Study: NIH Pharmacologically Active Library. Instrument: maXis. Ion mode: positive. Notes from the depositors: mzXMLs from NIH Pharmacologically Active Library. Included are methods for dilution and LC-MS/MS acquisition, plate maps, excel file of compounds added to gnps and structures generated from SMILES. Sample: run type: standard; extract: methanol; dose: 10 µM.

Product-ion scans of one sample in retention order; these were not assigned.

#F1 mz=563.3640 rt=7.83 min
[105.070;16.8,121.067;7.0,133.065;40.3,135.082;7.8,151.076;78.6,153.090;11.6,161.060;14.5,179.072;100.0,180.075;10.3,181.122;15.1,197.082;70.3,198.084;11.6,199.099;8.3,236.128;9.8,239.092;17.3,257.098;7.9,279.083;11.3,336.145;10.5,391.210;17.8,392.216;9.5,448.266;28.5,449.267;12.5,451.228;20.8,503.334;26.7,504.337;8.0,560.391;39.0,561.395;46.1,563.356;78.1]

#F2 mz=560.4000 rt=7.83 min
[105.073;6.4,133.065;21.5,151.074;22.7,179.070;45.0,181.124;14.2,197.081;39.3,207.131;6.9,208.134;8.4,216.101;10.0,236.128;22.4,237.131;9.3,239.090;9.9,252.123;6.6,279.083;7.8,336.142;9.8,337.141;5.8,372.183;6.7,391.210;11.4,446.252;48.3,447.259;12.7,448.269;47.7,449.270;11.3,451.232;13.2,500.375;12.0,501.377;7.4,503.335;17.3,504.334;5.9,558.377;100.0]

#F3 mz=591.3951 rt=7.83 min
[79.891;2.3,147.077;2.2,165.079;2.1,207.075;2.3,207.101;2.1,235.208;2.5,242.116;2.5,279.084;2.2,281.119;2.0,307.122;1.9,367.133;3.9,368.136;3.2,405.189;4.4,421.777;2.1,423.197;3.1,449.098;2.1,461.253;9.2,479.260;40.6,479.912;2.0,480.267;7.7,481.266;4.2,517.311;4.0,533.744;2.1,535.321;2.3,541.149;2.4,585.295;2.2,589.422;3.5,591.388;100.0]

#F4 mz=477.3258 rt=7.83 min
[125.061;5.7,153.054;100.0,154.057;7.5,171.065;12.5,231.935;4.2,235.061;4.2,251.050;6.9,253.067;10.2,365.193;82.1,366.198;25.0,439.311;4.2,475.330;9.8]

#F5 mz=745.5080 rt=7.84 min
[205.090;9.1,233.082;9.9,233.164;9.9,234.085;8.5,242.119;8.6,251.092;13.3,269.102;11.7,295.167;12.5,379.225;13.9,380.231;7.0,460.266;8.1,477.316;10.7,487.183;7.8,529.365;7.6,572.398;9.9,573.354;12.8,573.396;9.7,613.371;7.0,627.462;7.5,653.319;8.1,663.494;15.0,664.498;8.0,685.480;33.3,686.486;11.1,687.486;8.2,693.348;21.9,709.380;100.0,745.502;13.3]

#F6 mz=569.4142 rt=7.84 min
[57.045;24.6,107.085;28.9,133.067;27.7,134.948;22.7,135.081;48.4,135.123;24.2,154.093;48.8,161.059;73.0,163.074;85.2,179.070;60.9,180.077;33.2,181.052;71.5,181.088;52.0,182.055;30.1,189.055;37.9,191.063;23.4,205.082;37.5,207.066;100.0,208.067;27.3,209.083;60.9,217.044;35.9,223.098;34.0,235.062;70.7,253.071;51.6,281.146;25.0,506.344;35.9,567.374;43.0,567.501;22.3]

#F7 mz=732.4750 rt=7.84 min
[91.880;12.5,132.092;14.7,215.153;14.4,228.128;16.2,240.135;16.8,242.153;19.0,259.139;14.4,260.165;15.1,279.168;14.7,282.147;14.4,288.155;15.9,300.160;23.3,304.156;25.2,306.166;47.9,328.154;14.7,346.166;19.6,391.207;13.4,477.312;14.4,479.317;12.7,560.325;20.9,563.356;17.9,613.426;15.1,670.407;17.3,672.452;60.6,673.451;22.8,676.402;13.4,730.457;28.9,732.467;100.0]

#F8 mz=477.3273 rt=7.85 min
[125.060;4.1,153.055;100.0,154.057;5.9,253.069;10.5,365.193;49.4,366.196;8.3]

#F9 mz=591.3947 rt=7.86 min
[92.900;2.9,134.078;3.3,147.108;2.9,155.071;2.9,156.178;2.7,163.070;2.8,179.110;3.3,230.083;2.8,293.059;3.3,335.215;2.7,367.136;4.1,381.192;3.0,461.252;5.9,462.245;5.3,478.352;2.8,479.263;35.9,480.264;17.4,506.336;3.3,517.219;2.7,519.328;3.2,532.052;3.3,539.151;2.8,548.493;3.3,588.404;4.9,588.412;3.9,589.413;3.1,589.454;3.2,591.386;100.0]

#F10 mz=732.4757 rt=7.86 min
[214.158;25.3,242.155;100.0,260.162;58.0,261.149;34.9,270.148;35.3,279.161;30.8,288.161;48.4,301.169;27.2,304.149;51.6,306.172;51.0,307.158;30.8,346.166;22.8,364.195;23.7,388.172;27.9,478.253;26.0,479.320;23.1,500.294;23.4,501.299;25.6,552.402;26.9,560.314;35.3,612.414;40.1,613.418;35.9,620.340;22.8,671.444;26.0,672.442;57.4,673.451;39.7,675.382;29.2,730.449;67.3]

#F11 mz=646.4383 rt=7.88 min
[188.143;22.2,189.127;33.7,190.158;19.5,205.085;23.5,207.139;18.4,216.138;46.8,217.124;21.1,223.096;20.8,234.149;41.6,244.133;40.7,262.143;51.1,263.144;19.0,278.141;19.4,280.154;44.7,281.152;18.3,284.148;24.3,298.166;22.7,302.136;22.2,396.271;19.2,414.257;46.4,474.281;68.4,526.386;20.0,534.303;43.0,584.393;23.5,586.404;100.0,587.409;53.8,590.398;27.6,644.412;28.4]

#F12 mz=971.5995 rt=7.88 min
[197.080;7.9,301.174;8.0,369.205;8.6,459.232;8.3,477.321;11.2,478.318;12.7,517.339;16.0,518.362;7.3,829.450;5.7,857.440;15.2,858.449;26.3,859.457;16.7,860.446;6.9,860.479;5.5,869.513;15.5,870.504;11.4,881.484;6.2,896.511;16.6,897.510;100.0,898.510;64.5,899.519;27.2,900.525;7.1,914.507;6.5,915.527;18.0,916.522;6.6,938.572;11.8,939.588;9.9,953.575;9.8]

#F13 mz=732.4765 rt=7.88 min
[200.140;36.4,214.159;25.9,226.124;63.2,232.171;41.8,242.152;49.7,244.168;22.0,258.150;22.9,259.152;28.9,261.148;25.6,263.163;25.9,270.148;25.3,288.157;22.3,304.160;29.5,304.185;22.0,306.168;84.9,328.151;29.5,366.190;22.6,388.180;25.3,440.282;44.9,500.298;34.3,504.348;25.6,560.327;41.8,612.429;33.4,618.328;27.7,672.448;100.0,673.434;22.9,674.453;23.8,729.496;24.1]

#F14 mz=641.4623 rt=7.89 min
[153.054;7.6,171.065;11.5,216.140;14.0,233.113;7.6,234.150;9.4,235.136;11.1,260.128;7.6,262.144;19.6,280.152;13.9,289.194;11.7,298.160;11.4,300.124;8.3,316.057;10.2,318.191;9.9,335.196;11.0,365.191;16.6,408.277;9.7,412.253;10.5,469.301;11.6,472.268;8.5,474.287;12.1,477.318;100.0,478.320;36.0,479.313;8.4,526.408;11.6,529.325;8.9,584.388;17.3,586.406;11.7]

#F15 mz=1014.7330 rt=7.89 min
[197.080;7.9,236.127;6.2,254.137;7.2,388.245;4.8,448.267;4.2,477.318;22.7,478.321;4.1,500.369;12.0,501.373;4.4,558.373;15.9,559.378;7.7,560.391;100.0,561.393;31.6,562.396;9.0,563.356;16.2,564.357;6.2]

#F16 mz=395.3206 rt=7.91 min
[76.873;18.6,97.063;59.9,104.081;15.5,106.929;18.2,107.045;13.6,110.070;14.8,120.079;18.9,125.061;46.6,126.068;17.4,135.045;63.6,148.073;15.5,149.136;13.3,153.056;100.0,154.055;29.5,161.114;13.6,171.061;17.4,175.994;17.8,194.190;12.5,196.115;15.9,210.994;14.0,228.173;18.9,232.199;15.1,253.137;16.7,310.214;14.4,315.190;14.8,347.144;15.9,375.213;17.8,393.239;14.4]

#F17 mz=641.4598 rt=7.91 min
[153.054;25.9,171.064;6.2,185.113;6.9,189.121;7.0,205.171;10.6,216.102;5.7,225.075;7.3,263.149;6.9,270.156;7.4,278.143;6.2,289.177;6.5,293.171;5.5,305.169;8.2,312.174;6.1,316.061;6.5,317.186;24.2,335.200;8.6,365.191;9.8,366.193;5.9,388.245;15.1,428.178;8.3,472.271;9.3,477.320;100.0,478.321;29.8,530.322;5.7,534.287;5.8,584.393;8.3,639.390;6.6]

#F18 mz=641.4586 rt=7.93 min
[147.116;4.8,153.055;11.8,154.059;5.0,177.140;4.7,205.136;5.8,205.170;6.8,206.120;7.5,214.125;4.8,223.147;5.2,244.134;5.8,251.138;4.7,260.128;6.2,278.137;10.9,293.174;14.0,302.203;5.1,305.188;7.7,312.165;6.0,317.186;29.9,335.196;9.1,365.188;5.5,366.187;6.0,388.247;9.6,389.199;5.1,477.318;100.0,478.321;21.0,529.325;4.8,584.389;5.1,641.452;24.9]

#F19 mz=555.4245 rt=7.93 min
[121.103;5.0,145.101;4.9,162.129;6.8,163.111;7.3,181.121;6.5,190.123;15.1,208.131;7.0,216.104;9.7,234.111;9.1,235.113;5.6,236.129;28.4,239.102;5.7,274.106;7.7,279.158;9.9,290.049;5.6,291.058;5.3,313.181;8.0,387.237;5.5,391.283;100.0,392.285;25.6,393.282;5.7,402.172;6.0,443.293;5.9,448.266;9.4,498.363;7.7,500.372;5.9,552.326;4.7,555.417;14.0]

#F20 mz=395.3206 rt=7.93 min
[89.920;40.0,95.087;46.3,98.028;46.3,107.085;48.4,121.084;46.3,136.077;45.3,140.925;54.7,146.082;48.4,150.026;54.7,150.097;45.3,153.049;100.0,171.060;49.5,184.891;43.2,193.154;40.0,203.136;42.1,209.085;36.8,216.163;60.0,217.185;55.8,223.130;37.9,224.148;51.6,239.054;35.8,239.154;46.3,292.079;35.8,305.169;44.2,319.138;41.1,320.117;42.1,353.293;37.9,393.211;38.9]

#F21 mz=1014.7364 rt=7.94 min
[236.127;8.3,388.229;5.0,391.284;6.5,448.265;7.0,451.226;4.7,477.325;5.0,479.329;5.0,500.376;13.1,501.383;4.3,559.384;4.2,560.392;100.0,561.391;33.3,562.393;8.4,563.353;6.6,564.348;4.7]

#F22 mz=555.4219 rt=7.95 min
[162.128;10.0,162.958;7.2,163.112;10.3,165.085;12.5,184.892;8.5,206.115;9.6,218.121;9.8,234.113;30.9,236.127;17.2,237.132;8.6,252.120;21.2,254.142;8.5,265.034;9.1,272.029;7.8,279.153;14.1,290.044;11.5,291.049;8.5,292.034;14.7,386.225;11.0,391.279;100.0,392.283;20.4,402.169;12.7,404.166;7.0,443.284;24.9,444.292;8.5,446.244;9.9,500.378;11.5,553.332;8.4]

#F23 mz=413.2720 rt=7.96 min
[51.037;30.8,107.048;32.2,137.137;24.7,147.117;30.8,161.038;28.8,163.144;32.9,171.006;63.0,182.098;37.0,189.015;36.3,190.011;25.3,191.038;24.0,203.184;37.0,208.127;24.7,228.008;24.7,242.079;31.5,257.126;25.3,267.008;32.2,301.139;100.0,302.140;47.3,320.170;26.0,324.193;30.1,338.224;24.0,341.166;32.2,355.215;32.2,410.374;32.9,411.285;33.6,411.338;28.8,413.273;87.0]

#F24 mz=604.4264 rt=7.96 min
[80.003;42.0,121.042;42.7,133.822;47.3,150.122;36.6,167.123;37.4,193.118;35.9,206.148;35.9,213.142;68.7,214.125;35.1,216.123;55.0,234.156;38.9,249.810;36.6,250.925;47.3,280.120;66.4,288.127;59.5,290.214;38.9,363.227;35.9,391.213;71.0,413.265;37.4,449.460;39.7,494.303;39.7,502.350;100.0,503.359;63.3,504.654;42.0,559.394;42.0,585.376;37.4,587.729;36.6,602.440;48.8]

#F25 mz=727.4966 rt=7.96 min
[113.063;18.4,251.086;21.9,252.864;21.0,259.141;19.6,270.188;18.7,288.193;18.2,293.170;24.8,297.194;21.3,301.130;21.9,305.153;21.6,315.209;34.0,325.186;20.8,343.205;63.7,344.201;28.2,361.215;28.0,362.216;30.5,379.212;20.5,388.242;83.6,389.253;34.3,413.271;100.0,414.265;19.9,475.732;18.4,477.311;33.1,599.419;19.0,672.482;18.4,685.424;45.5,686.433;21.0,687.425;18.4]

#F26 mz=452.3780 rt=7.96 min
[102.016;14.2,109.100;22.6,119.086;22.9,123.890;14.7,134.098;18.7,136.112;67.6,137.098;15.2,138.099;14.2,147.074;13.8,150.091;36.6,151.097;15.5,155.108;16.2,164.108;45.2,168.115;13.3,171.003;24.3,182.118;39.6,183.121;21.6,189.015;18.2,192.101;16.0,208.098;15.5,210.109;39.6,228.126;20.9,287.033;14.7,301.140;37.8,302.153;16.5,413.267;100.0,414.270;14.5,450.338;20.1]

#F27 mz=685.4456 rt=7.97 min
[90.973;10.9,94.950;12.6,105.036;10.4,117.096;11.1,121.020;14.9,158.966;14.2,169.004;11.1,185.881;11.8,189.085;10.7,213.147;18.2,249.170;10.2,282.157;13.7,283.242;10.7,293.170;14.9,347.114;11.1,353.223;10.2,372.126;10.4,402.197;15.2,426.823;10.9,446.036;12.1,459.234;10.2,518.364;10.7,518.614;13.0,532.851;12.1,561.339;10.4,603.378;10.4,683.417;18.2,685.436;100.0]

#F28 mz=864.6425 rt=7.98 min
[149.023;9.3,150.029;4.5,153.055;5.9,171.068;6.1,250.109;4.4,360.214;6.9,361.188;4.7,362.230;12.0,363.237;5.3,365.197;7.9,366.193;4.1,394.300;4.1,413.264;17.1,472.337;25.2,473.340;10.2,474.354;100.0,475.358;38.8,476.354;7.3,477.318;84.2,478.319;19.1,495.301;16.1]

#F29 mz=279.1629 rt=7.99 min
[56.050;12.2,72.029;4.7,74.012;15.4,93.000;14.5,111.085;16.0,121.026;25.2,133.093;12.8,141.071;9.5,145.083;13.4,149.025;100.0,150.032;4.2,153.089;13.6,160.985;8.9,162.969;10.1,178.996;8.9,184.110;8.9,196.111;7.7,216.087;18.4,235.147;11.3,237.131;9.2,248.124;13.4,262.139;10.4,277.178;11.0]

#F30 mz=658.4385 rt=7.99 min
[147.083;14.1,150.129;18.6,200.144;20.6,201.128;36.5,219.138;26.5,228.139;42.9,229.127;14.6,246.149;87.3,247.134;18.5,248.150;13.2,256.132;23.1,274.144;66.5,275.149;19.2,292.155;100.0,293.160;23.9,310.165;30.3,314.136;26.5,374.157;37.1,375.162;13.8,426.259;42.8,427.262;13.6,486.282;65.6,487.291;15.3,538.385;15.0,546.301;40.6,547.299;15.6,598.408;74.9,599.410;35.5]

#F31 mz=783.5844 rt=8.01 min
[279.159;5.2,301.143;20.9,302.147;4.2,391.283;70.8,392.285;21.2,393.295;10.0,413.267;100.0,414.270;31.4,415.271;4.7]

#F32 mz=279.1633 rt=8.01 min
[116.894;23.4,117.066;18.5,122.025;13.2,127.054;11.7,138.062;24.5,149.023;100.0,149.907;4.5,150.095;17.0,158.094;12.5,169.971;15.1,179.972;5.7,194.007;16.6,196.968;16.6,197.119;19.3,201.045;12.1,207.964;12.5,216.142;17.7,234.132;18.1,248.105;13.6,260.238;17.4,264.148;11.3]

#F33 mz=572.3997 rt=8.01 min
[147.117;4.8,157.101;3.0,174.128;8.4,175.113;12.8,202.122;41.3,203.124;5.2,204.134;2.4,220.133;13.9,230.118;6.3,248.129;51.9,249.131;10.6,266.140;28.1,267.143;5.1,288.122;15.3,317.173;12.0,318.172;3.1,348.143;3.3,400.246;23.0,401.251;9.4,460.204;2.1,460.267;21.7,461.268;9.6,462.272;2.1,512.371;28.1,513.372;11.8,514.375;3.7,572.395;100.0]

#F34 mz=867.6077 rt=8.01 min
[158.969;12.4,171.068;14.2,172.090;15.9,203.133;12.4,219.137;12.9,248.144;12.9,263.091;12.4,319.334;14.5,347.156;14.2,361.148;12.4,365.197;17.7,378.207;12.6,391.278;21.2,392.283;15.3,413.265;29.0,441.210;12.9,474.359;18.0,474.401;12.6,477.320;100.0,477.444;18.0,478.324;41.7,479.321;14.0,483.404;14.0,494.422;13.2,495.349;18.3,703.460;12.9,796.522;15.9,865.629;14.2]

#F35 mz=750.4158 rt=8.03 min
[653.325;7.9,693.347;15.8,694.342;5.4,695.344;11.9,696.353;5.3,709.379;100.0,710.382;48.6,711.376;49.0,712.382;20.2]

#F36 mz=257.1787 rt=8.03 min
[50.969;33.0,129.067;33.0,140.967;47.9,144.082;40.4,145.049;42.6,156.078;100.0,162.131;42.6,171.094;53.2,171.112;37.2,172.103;64.9,173.101;52.1,174.968;29.8,182.084;46.8,183.085;44.7,184.115;46.8,185.120;45.8,186.127;58.5,196.117;39.4,198.125;42.6,202.047;45.8,211.121;35.1,212.152;43.6,213.127;46.8,225.147;21.3,225.870;24.5,226.139;39.4,245.111;36.2,255.183;42.6]

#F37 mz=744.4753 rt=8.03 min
[151.059;33.9,249.159;20.1,251.087;25.4,254.149;28.2,278.141;20.8,295.165;29.6,300.161;24.2,301.158;18.7,318.176;29.4,319.175;19.0,336.180;18.2,340.214;19.0,379.219;70.6,391.306;19.0,452.277;26.5,491.342;58.3,512.304;34.8,513.320;19.9,529.355;19.0,573.361;27.7,664.518;23.9,684.443;45.0,685.474;100.0,686.482;45.3,687.469;19.0,688.484;20.1,742.503;20.6,744.468;90.5]

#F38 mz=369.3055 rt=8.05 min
[65.966;8.6,66.945;10.0,94.931;6.4,99.045;78.4,100.051;12.0,102.060;8.8,109.028;7.8,127.039;100.0,128.041;20.2,145.063;7.0,149.824;11.0,167.942;6.6,168.981;9.6,184.117;7.0,184.888;6.6,185.118;9.4,189.172;7.8,238.156;6.8,239.023;7.2,244.896;8.2,250.982;10.2,257.011;7.8,263.158;8.2,304.091;7.2,324.336;6.6,333.958;10.6,366.088;7.4,369.301;6.8]

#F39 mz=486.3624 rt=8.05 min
[244.093;7.2,245.095;4.1,262.106;14.8,263.102;5.5,374.229;100.0,375.233;23.6,376.236;9.5,483.282;7.6,484.280;4.1]

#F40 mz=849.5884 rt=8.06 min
[279.157;5.5,391.282;100.0,392.286;32.1,393.290;5.8,481.283;72.2,482.284;26.0,483.292;5.4,486.353;10.8]

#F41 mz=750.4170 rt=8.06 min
[331.144;5.0,487.164;6.5,573.239;4.8,637.265;4.4,653.312;5.2,654.327;4.0,655.317;4.2,693.349;21.5,694.343;6.1,695.345;9.1,696.349;6.7,709.379;100.0,710.383;42.0,711.374;48.0,712.383;18.2]

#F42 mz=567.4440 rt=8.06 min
[108.080;66.0,109.075;20.3,119.050;17.8,119.086;19.5,121.066;18.0,174.126;32.2,175.111;37.7,190.981;15.4,193.121;20.6,202.123;77.3,220.135;23.4,221.118;20.6,230.118;16.2,248.129;100.0,257.028;17.1,266.137;41.6,275.034;37.5,284.032;21.6,286.034;16.0,302.046;71.2,304.042;35.3,348.133;15.6,400.245;30.5,414.172;42.7,415.173;15.1,416.165;28.1,460.267;18.8,512.371;25.8]

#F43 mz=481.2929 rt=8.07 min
[93.067;6.0,106.069;6.9,107.087;12.3,111.043;6.7,120.079;6.5,121.101;22.3,125.060;15.5,131.086;13.4,133.090;6.6,134.096;12.9,139.111;8.0,148.112;100.0,149.098;24.3,150.095;8.3,159.084;7.6,166.123;25.3,167.107;23.7,176.108;49.5,177.109;17.0,194.119;27.3,195.121;9.2,204.103;18.1,222.114;44.1,223.116;10.2,236.060;8.1,240.124;10.4,374.237;6.1,479.295;7.9]

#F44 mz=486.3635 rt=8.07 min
[244.099;5.8,262.105;24.6,263.109;4.2,374.230;100.0,375.233;27.4,376.237;4.5]

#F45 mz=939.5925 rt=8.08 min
[374.232;6.6,481.285;100.0,482.288;28.2,483.289;7.2,486.355;53.8,487.358;4.7]

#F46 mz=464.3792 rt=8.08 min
[57.972;9.0,105.074;9.0,107.082;15.9,111.044;22.8,121.101;41.0,131.087;8.4,134.099;28.9,138.097;8.4,144.075;8.9,146.097;13.0,148.112;100.0,149.098;38.4,150.091;9.2,159.082;8.4,166.125;24.6,167.107;32.5,168.113;12.0,176.109;88.2,177.110;18.7,178.106;9.9,194.117;27.6,195.121;19.2,204.103;31.2,222.111;36.1,235.052;10.0,346.140;8.5,446.188;8.7,462.778;8.9]

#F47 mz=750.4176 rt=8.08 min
[251.091;8.7,331.149;5.4,441.288;4.7,481.277;5.7,486.349;4.9,521.229;5.5,631.416;6.1,632.436;4.0,653.311;7.4,693.345;15.2,694.343;11.2,695.357;7.6,696.344;5.1,709.382;100.0,710.384;49.5,711.381;42.7,712.384;23.7,713.376;5.2]

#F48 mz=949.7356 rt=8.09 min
[262.103;5.0,374.231;15.3,375.231;11.0,486.356;100.0,487.357;49.4,488.359;13.5,491.330;5.0]

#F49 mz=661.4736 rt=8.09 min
[117.073;6.3,133.066;8.3,151.071;9.4,161.061;18.8,179.070;12.6,189.056;11.4,197.079;9.6,207.066;14.8,225.076;53.3,226.079;6.3,247.132;6.3,274.146;9.2,305.165;8.2,377.195;8.1,437.213;10.3,489.323;10.4,490.323;8.6,496.260;5.8,547.334;7.3,549.342;20.4,599.420;6.4,601.446;26.0,602.447;10.8,603.457;6.3,658.432;12.4,658.505;12.8,659.507;18.6,661.465;100.0]

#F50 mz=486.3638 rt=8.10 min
[244.095;5.5,262.105;19.1,263.110;6.5,265.065;13.4,321.125;9.0,374.230;100.0,375.233;24.7]

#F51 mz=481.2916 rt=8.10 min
[92.064;13.8,111.044;32.4,112.060;16.0,116.058;14.9,119.083;16.2,120.084;17.0,121.104;62.2,133.090;14.1,133.105;29.2,134.097;36.5,146.101;13.5,148.112;58.7,149.096;48.9,149.118;15.4,150.091;36.0,158.101;23.0,166.124;24.9,167.104;31.9,167.127;14.3,176.106;100.0,177.111;13.8,194.117;77.3,195.114;14.3,204.099;32.7,212.129;21.9,222.113;98.9,223.112;19.7,374.221;15.4]
